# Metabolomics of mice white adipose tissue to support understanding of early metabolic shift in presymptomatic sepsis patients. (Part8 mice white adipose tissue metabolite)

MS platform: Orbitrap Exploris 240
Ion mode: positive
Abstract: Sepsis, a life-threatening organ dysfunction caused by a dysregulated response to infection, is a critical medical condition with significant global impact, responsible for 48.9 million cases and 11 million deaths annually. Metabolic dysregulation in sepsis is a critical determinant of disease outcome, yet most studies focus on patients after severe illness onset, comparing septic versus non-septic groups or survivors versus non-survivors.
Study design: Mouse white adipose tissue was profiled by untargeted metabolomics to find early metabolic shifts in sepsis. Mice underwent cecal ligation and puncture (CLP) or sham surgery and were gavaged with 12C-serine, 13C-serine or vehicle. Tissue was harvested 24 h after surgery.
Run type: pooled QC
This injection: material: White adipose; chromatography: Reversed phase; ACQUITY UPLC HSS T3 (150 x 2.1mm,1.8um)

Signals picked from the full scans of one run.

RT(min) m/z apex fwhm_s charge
6.55 682.380 1.2e5 4 -
6.55 657.430 1.1e5 3 -
6.55 636.826 9.7e4 5 -
6.56 503.325 6.5e5 3 1
6.56 252.166 6.2e5 3 2
6.56 372.202 3.7e5 3 -
6.56 670.844 2.8e5 3 -
6.56 253.164 2.0e5 3 -
6.56 893.453 1.9e5 3 3
6.56 504.266 1.5e5 3 -
6.56 213.073 1.5e5 3 -
6.56 390.920 1.5e5 3 -
6.56 739.048 1.5e5 3 -
6.56 345.213 1.5e5 2 -
6.56 585.878 1.3e5 3 -
6.56 116.986 1.1e5 53 -
6.56 164.984 9.7e4 61 -
6.57 631.037 5.4e5 3 3
6.57 478.272 4.8e5 3 2
6.57 757.242 2.8e5 3 -
6.57 541.175 2.8e5 3 -
6.57 630.870 2.5e5 3 3
6.57 757.042 2.3e5 3 -
6.57 757.444 2.2e5 3 -
6.57 756.840 1.6e5 3 -
6.57 757.644 1.6e5 3 -
6.57 541.032 1.5e5 3 -
6.57 946.301 1.3e5 3 -
6.57 314.850 1.2e5 62 -
6.57 541.320 1.2e5 3 -
6.57 620.835 1.0e5 3 -
6.57 946.551 8.2e4 3 -
6.57 644.350 8.1e4 4 -
6.58 251.139 5.2e5 3 -
6.58 231.170 4.9e5 3 -
6.58 332.218 2.6e5 3 -
6.58 359.211 1.9e5 3 -
6.58 519.800 1.5e5 3 -
6.58 415.253 1.5e5 2 -
6.58 201.123 7.6e4 4 -
6.59 329.150 5.9e5 3 -
6.59 243.170 4.3e5 3 -
6.59 385.136 4.3e5 3 2
6.59 314.217 2.3e5 4 -
6.59 372.223 2.3e5 3 -
6.59 772.548 2.1e5 3 -
6.59 772.438 1.7e5 4 -
6.59 772.326 1.5e5 5 -
6.59 500.765 1.4e5 3 -
6.59 690.375 1.4e5 3 -
6.60 490.286 5.7e5 3 -
6.60 511.793 4.4e5 3 2
6.60 302.207 3.5e5 3 -
6.60 86.096 2.9e5 3 -
6.60 267.168 2.8e5 3 -
6.60 417.235 1.4e5 3 -
6.60 171.113 1.1e5 3 -
6.60 507.281 7.7e4 3 -
6.61 336.192 4.8e5 3 -
6.61 274.176 4.6e5 3 -
6.61 373.281 3.9e5 3 -
6.61 358.174 3.6e5 3 -
6.61 497.480 3.5e5 3 2
6.61 433.748 2.9e5 3 -
6.61 782.108 2.9e5 3 -
6.61 646.320 2.9e5 3 1
6.61 225.160 2.7e5 3 -
6.61 581.334 2.6e5 3 3
6.61 848.767 2.2e5 2 3
6.61 716.895 2.2e5 3 -
6.61 418.209 2.1e5 3 -
6.61 782.219 1.7e5 3 -
6.61 393.214 1.6e5 3 -
6.61 256.166 1.5e5 2 -
6.61 781.996 1.5e5 3 3
6.61 296.158 1.4e5 3 -
6.61 257.150 1.3e5 3 -
6.61 549.783 1.3e5 3 -
6.61 879.871 1.1e5 3 -
6.61 879.744 1.0e5 3 -
6.61 99.080 1.0e5 5 -
6.61 773.993 8.5e4 3 -
6.61 783.883 7.4e4 3 -
6.62 187.096 4.3e5 3 -
6.62 518.801 3.8e5 3 -
6.62 171.102 2.8e5 3 -
6.62 233.149 2.5e5 4 -
6.62 209.078 1.9e5 3 -
6.62 495.767 1.3e5 3 -
6.62 111.080 1.2e5 3 -
6.62 151.075 1.0e5 3 -
6.62 123.080 1.0e5 6 -
6.64 568.346 2.1e5 3 -
6.64 143.107 1.7e5 8 -
6.64 462.291 1.3e5 3 -
6.65 635.351 4.6e5 3 -
6.65 316.223 2.8e5 7 -
6.66 80.049 6.8e5 126 -
6.66 373.244 5.4e5 3 -
6.66 646.344 3.5e5 3 -
